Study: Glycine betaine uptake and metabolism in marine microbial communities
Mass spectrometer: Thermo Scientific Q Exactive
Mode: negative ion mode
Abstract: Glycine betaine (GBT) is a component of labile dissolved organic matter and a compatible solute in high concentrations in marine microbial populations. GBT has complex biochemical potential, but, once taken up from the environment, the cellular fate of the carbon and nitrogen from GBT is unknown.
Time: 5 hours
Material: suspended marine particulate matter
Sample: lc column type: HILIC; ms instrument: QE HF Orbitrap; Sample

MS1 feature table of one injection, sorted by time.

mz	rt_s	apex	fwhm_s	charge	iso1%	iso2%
61.027	348	3.5e5	46	-	-	-
188.939	348	2.4e5	21	-	-	-
79.956	348	9.6e4	7	-	-	-
114.935	350	5.4e5	13	-	-	-
129.091	350	1.3e5	32	-	-	-
92.024	351	6.4e5	6	-	-	-
120.056	351	5.5e5	5	-	-	-
136.051	351	5.5e5	4	-	-	-
150.066	351	4.1e5	7	-	-	-
123.055	351	3.6e5	12	-	-	-
138.066	351	2.7e5	9	-	-	-
135.066	351	2.0e5	19	-	-	-
166.957	351	1.0e5	27	-	-	-
141.000	352	1.2e5	27	-	-	-
154.086	353	1.2e5	19	-	-	-
311.169	353	1.2e5	8	-	-	-
95.983	355	7.8e4	7	-	-	-
61.005	356	1.8e5	18	-	-	-
112.985	356	1.2e5	11	-	-	-
61.998	357	1.8e5	16	-	-	-
111.019	357	1.4e5	21	-	-	-
105.935	357	1.3e5	12	-	-	-
60.957	358	3.4e5	25	-	-	-
60.763	358	1.3e5	7	-	-	-
325.184	358	1.2e5	9	-	-	-
87.008	358	7.3e4	6	-	-	-
140.965	359	1.5e5	12	-	-	-
283.637	359	8.1e4	15	-	-	-
120.056	360	3.9e5	5	-	-	-
171.067	360	2.8e5	10	-	-	-
68.013	360	2.5e5	10	-	-	-
115.039	360	1.2e5	18	-	-	-
227.201	361	1.4e5	45	-	-	-
95.979	361	1.1e5	8	-	-	-
172.007	361	9.0e4	6	-	-	-
214.080	362	1.7e5	14	-	-	-
92.049	364	1.3e5	7	-	-	-
132.056	365	6.2e5	5	-	-	-
145.051	365	5.2e5	5	-	-	-
228.015	365	1.9e5	54	-	-	-
60.980	365	1.9e5	13	-	-	-
63.999	365	1.4e5	12	-	-	-
146.024	366	1.2e5	26	-	-	-
61.006	367	1.6e5	11	-	-	-
105.935	367	9.3e4	9	-	-	-
114.935	368	5.4e5	14	-	-	-
228.013	370	1.5e5	5	-	-	-
140.965	370	9.7e4	10	-	-	-
84.008	373	2.3e5	11	-	-	-
164.035	374	1.9e5	39	-	-	-
172.062	374	1.6e5	8	-	-	-
560.876	374	1.5e5	6	-	-	-
216.025	374	1.4e5	26	-	-	-
177.077	374	1.8e5	10	-	-	-
114.019	374	1.6e5	10	-	-	-
120.056	375	4.2e5	10	-	-	-
130.040	375	3.1e5	19	-	-	-
281.997	375	1.5e5	23	-	-	-
61.009	376	1.4e5	23	-	-	-
173.082	376	1.3e5	16	-	-	-
96.008	376	9.4e4	5	-	-	-
145.051	377	6.6e5	9	-	-	-
82.040	377	6.2e5	7	-	-	-
114.935	377	4.5e5	4	-	-	-
82.029	377	4.5e5	4	-	-	-
121.051	377	3.6e5	8	-	-	-
134.035	377	3.5e5	7	-	-	-
81.045	377	3.2e5	9	-	-	-
136.051	377	3.0e5	9	-	-	-
65.997	377	2.3e5	5	-	-	-
107.024	377	2.2e5	6	-	-	-
138.066	377	2.0e5	5	-	-	-
122.035	377	1.7e5	8	-	-	-
173.046	377	1.1e5	9	-	-	-
65.013	378	6.4e5	4	-	-	-
105.045	378	4.0e5	9	-	-	-
123.055	378	3.7e5	7	-	-	-
147.067	378	3.5e5	6	-	-	-
148.051	378	3.5e5	14	-	-	-
133.051	378	3.2e5	10	-	-	-
163.062	378	3.2e5	9	-	-	-
131.035	378	3.2e5	16	-	-	-
111.055	378	3.1e5	6	-	-	-
124.051	378	2.7e5	7	-	-	-
110.035	378	2.6e5	8	-	-	-
95.024	378	2.6e5	7	-	-	-
157.051	378	2.5e5	17	-	-	-
118.040	378	2.4e5	19	-	-	-
99.019	378	2.3e5	6	-	-	-
159.067	378	2.2e5	17	-	-	-
175.062	378	1.8e5	8	-	-	-
162.066	378	1.6e5	16	-	-	-
189.078	378	1.4e5	15	-	-	-
111.019	378	1.3e5	6	-	-	-
96.056	378	1.3e5	16	-	-	-
149.046	378	1.2e5	5	-	-	-
112.998	378	1.1e5	15	-	-	-
154.086	379	1.6e5	44	-	-	-
141.000	380	9.4e4	23	-	-	-
99.925	381	1.0e5	10	-	-	-
238.128	382	1.0e5	6	-	-	-
103.998	384	1.3e5	18	-	-	-
311.169	384	1.2e5	61	-	-	-
89.023	385	5.3e5	46	-	-	-
171.067	385	2.4e5	16	-	-	-
214.080	385	2.1e5	30	-	-	-
138.066	386	1.1e5	5	-	-	-
61.027	387	3.6e5	7	-	-	-
65.997	387	2.8e5	10	-	-	-
111.055	387	1.7e5	15	-	-	-
117.018	387	9.6e4	7	-	-	-
92.049	389	1.6e5	32	-	-	-
80.916	389	1.1e5	15	-	-	-
100.039	390	1.0e5	8	-	-	-
61.005	391	1.8e5	11	-	-	-
68.013	393	1.9e5	15	-	-	-
334.896	395	1.5e5	17	-	-	-
129.091	395	1.5e5	24	-	-	-
76.969	396	1.9e5	79	-	-	-
256.236	397	2.8e5	234	-	-	-
144.056	398	1.6e5	8	-	-	-
115.039	398	1.3e5	15	-	-	-
146.024	398	9.7e4	23	-	-	-
159.067	398	1.9e5	7	-	-	-
102.055	398	1.1e5	32	-	-	-
114.935	399	5.7e5	18	-	-	-
281.249	399	9.3e4	10	-	-	-
193.050	400	2.2e5	48	-	-	-
63.999	400	1.7e5	39	-	-	-
194.905	400	1.2e5	6	-	-	-
61.027	401	2.7e5	25	-	-	-
146.965	402	1.7e5	62	-	-	-
336.327	402	1.2e5	7	-	-	-
61.004	403	3.3e5	9	-	-	-
166.957	405	1.1e5	13	-	-	-
294.904	407	1.6e5	36	-	-	-
61.998	408	2.3e5	15	-	-	-
135.030	408	1.3e5	16	-	-	-
60.980	411	2.2e5	26	-	-	-
60.979	411	2.1e5	31	-	-	-
237.124	414	5.4e5	153	-	-	-
61.010	414	2.0e5	18	-	-	-
227.201	414	1.6e5	67	-	-	-
560.876	414	1.3e5	9	-	-	-
312.902	416	1.2e5	14	-	-	-
162.959	416	3.0e5	43	-	-	-
159.067	417	1.9e5	10	-	-	-
157.051	417	1.9e5	9	-	-	-
110.035	417	1.9e5	11	-	-	-
96.008	417	1.6e5	10	-	-	-
118.040	417	1.5e5	10	-	-	-
194.905	417	1.2e5	16	-	-	-
114.935	418	5.3e5	5	-	-	-
80.916	418	1.4e5	5	-	-	-
473.283	418	8.4e4	8	-	-	-
60.978	419	2.1e5	12	-	-	-
180.957	420	2.7e5	32	-	-	-
156.942	420	9.5e4	12	-	-	-
246.930	421	2.4e5	15	-	-	-
61.017	421	2.1e5	24	-	-	-
61.998	422	2.5e5	9	-	-	-
60.967	422	1.9e5	15	-	-	-
80.011	422	1.9e5	26	-	-	-
146.024	422	8.1e4	4	-	-	-
228.010	423	2.0e5	46	-	-	-
138.019	425	1.4e5	10	-	-	-
166.957	425	1.2e5	9	-	-	-
65.013	426	5.8e5	7	-	-	-
92.024	426	5.8e5	7	-	-	-
105.045	426	5.3e5	5	-	-	-
136.051	426	4.8e5	5	-	-	-
120.056	426	4.7e5	4	-	-	-
82.029	426	4.7e5	7	-	-	-
121.051	426	4.4e5	9	-	-	-
150.066	426	4.2e5	6	-	-	-
68.013	426	3.7e5	7	-	-	-
163.062	426	3.5e5	8	-	-	-
123.055	426	3.3e5	7	-	-	-
65.997	426	3.1e5	9	-	-	-
148.051	426	3.0e5	8	-	-	-
159.067	426	3.0e5	5	-	-	-
95.024	426	2.7e5	9	-	-	-
122.035	426	2.6e5	7	-	-	-
138.066	426	2.5e5	7	-	-	-
133.051	426	2.2e5	10	-	-	-
134.035	427	3.6e5	22	-	-	-
171.067	427	3.1e5	8	-	-	-
157.051	427	2.8e5	6	-	-	-
78.918	427	8.5e4	8	-	-	-
114.935	428	5.0e5	6	-	-	-
92.049	428	1.1e5	12	-	-	-
61.004	429	5.8e5	7	-	-	-
61.002	429	4.7e5	11	-	-	-
60.979	429	2.6e5	18	-	-	-
61.006	429	2.5e5	21	-	-	-
115.039	430	9.2e4	24	-	-	-
61.027	431	2.5e5	26	-	-	-
60.870	432	6.2e5	14	-	-	-
140.965	432	1.7e5	54	-	-	-
63.999	432	1.4e5	27	-	-	-
